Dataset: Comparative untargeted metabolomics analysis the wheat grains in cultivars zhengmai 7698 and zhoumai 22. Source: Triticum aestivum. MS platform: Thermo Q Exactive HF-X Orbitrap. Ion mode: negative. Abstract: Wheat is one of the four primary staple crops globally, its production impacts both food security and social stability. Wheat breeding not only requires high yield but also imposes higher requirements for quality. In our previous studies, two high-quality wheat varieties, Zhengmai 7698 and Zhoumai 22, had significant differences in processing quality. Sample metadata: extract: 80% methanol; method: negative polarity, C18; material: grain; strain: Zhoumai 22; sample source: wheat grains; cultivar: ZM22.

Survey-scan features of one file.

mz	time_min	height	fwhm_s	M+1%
255.1214	6.65	4.2e6	4	-
195.1385	6.65	4.0e6	4	-
239.1287	6.65	3.5e6	4	-
307.1164	6.65	1.3e6	2	-
187.1334	6.66	7.3e6	4	-
515.1858	6.66	1.9e6	4	-
619.0208	6.66	1.4e6	31	-
543.0277	6.66	1.4e6	28	-
269.0457	6.67	5.5e6	4	-
447.1983	6.67	3.3e6	5	-
327.0875	6.67	1.7e6	4	-
329.1736	6.68	6.0e6	5	19
343.2490	6.68	2.1e6	14	-
511.1540	6.68	1.9e6	4	-
301.1211	6.68	1.9e6	4	-
369.2282	6.69	3.9e6	5	22
443.1665	6.69	2.9e6	5	-
223.1337	6.69	2.2e6	4	-
437.2158	6.69	1.7e6	4	-
502.9951	6.70	1.4e6	36	-
352.2494	6.71	2.3e6	5	-
412.9666	6.72	7.1e6	4	-
265.1417	6.72	6.3e6	4	-
459.2026	6.72	6.2e6	4	31
346.9753	6.72	2.1e6	4	-
287.1865	6.72	1.8e6	4	-
407.2802	6.72	1.4e6	6	-
333.1292	6.72	1.3e6	2	-
531.3541	6.72	1.3e6	4	-
526.8329	6.73	5.5e6	5	-
331.2491	6.73	3.4e6	5	-
524.8348	6.73	2.8e6	4	-
528.8306	6.73	2.8e6	4	-
384.1665	6.73	1.4e6	2	-
431.2652	6.74	5.4e6	5	21
349.2002	6.78	3.0e6	6	-
390.2401	6.78	2.8e6	4	-
283.0613	6.78	2.7e6	4	-
377.2811	6.78	2.4e6	4	-
328.2213	6.78	1.4e6	5	-
227.1651	6.79	2.0e6	5	-
295.1915	6.80	5.1e6	5	18
373.3074	6.80	2.0e6	4	-
270.2076	6.81	4.1e6	4	-
287.1265	6.81	2.4e6	5	-
249.1496	6.81	2.1e6	6	-
255.0663	6.81	1.5e6	4	-
361.2863	6.82	8.4e6	4	26
291.1604	6.82	2.6e6	5	-
425.3026	6.83	2.6e6	4	-
353.1137	6.84	2.1e6	4	-
349.2152	6.85	4.3e6	4	19
417.2029	6.85	3.6e6	5	22
315.2541	6.86	2.1e6	8	-
232.9840	6.87	2.2e6	7	-
267.1603	6.88	2.1e6	5	-
397.2596	6.89	2.4e6	5	-
187.1334	6.89	2.0e6	5	-
387.2753	6.90	3.2e6	5	21
511.1839	6.90	1.5e6	4	-
517.2009	6.91	7.2e6	4	22
585.1886	6.91	4.2e6	4	26
653.1761	6.91	2.2e6	4	-
443.1961	6.91	2.0e6	4	-
371.1971	6.91	1.5e6	5	-
295.2278	6.91	1.5e6	7	-
397.1905	6.91	1.4e6	4	-
649.4665	6.91	1.3e6	2	-
721.1638	6.92	1.3e6	3	-
277.1421	6.93	1.8e6	4	-
323.2228	6.93	1.5e6	6	-
251.1652	6.95	2.0e6	5	-
366.2649	6.96	2.5e6	5	-
501.3069	6.98	1.8e6	5	-
417.0730	6.98	1.3e6	5	-
341.2697	6.99	5.5e6	5	22
409.2574	6.99	2.0e6	5	-
257.1759	7.01	3.2e6	4	-
279.1578	7.01	2.1e6	4	-
447.1981	7.02	3.8e6	8	-
237.1165	7.02	3.7e6	5	-
515.1854	7.02	2.6e6	6	24
333.2051	7.03	3.5e6	5	19
583.1732	7.03	1.4e6	6	-
543.2968	7.04	6.3e6	5	34
487.3277	7.04	1.3e6	5	-
462.9638	7.05	7.1e6	5	-
498.2898	7.05	4.5e6	4	35
395.2051	7.05	2.1e6	8	-
269.1313	7.05	1.6e6	4	-
396.9721	7.05	1.3e6	4	-
313.0787	7.06	2.2e6	5	-
243.1964	7.09	3.4e6	5	15
264.9905	7.09	2.4e6	5	-
439.2105	7.09	1.4e6	5	-
417.2285	7.10	4.7e6	5	26
537.2719	7.10	2.1e6	5	32
396.2426	7.10	1.9e6	4	-
293.1759	7.12	3.6e6	5	20
371.2916	7.15	2.4e6	5	24
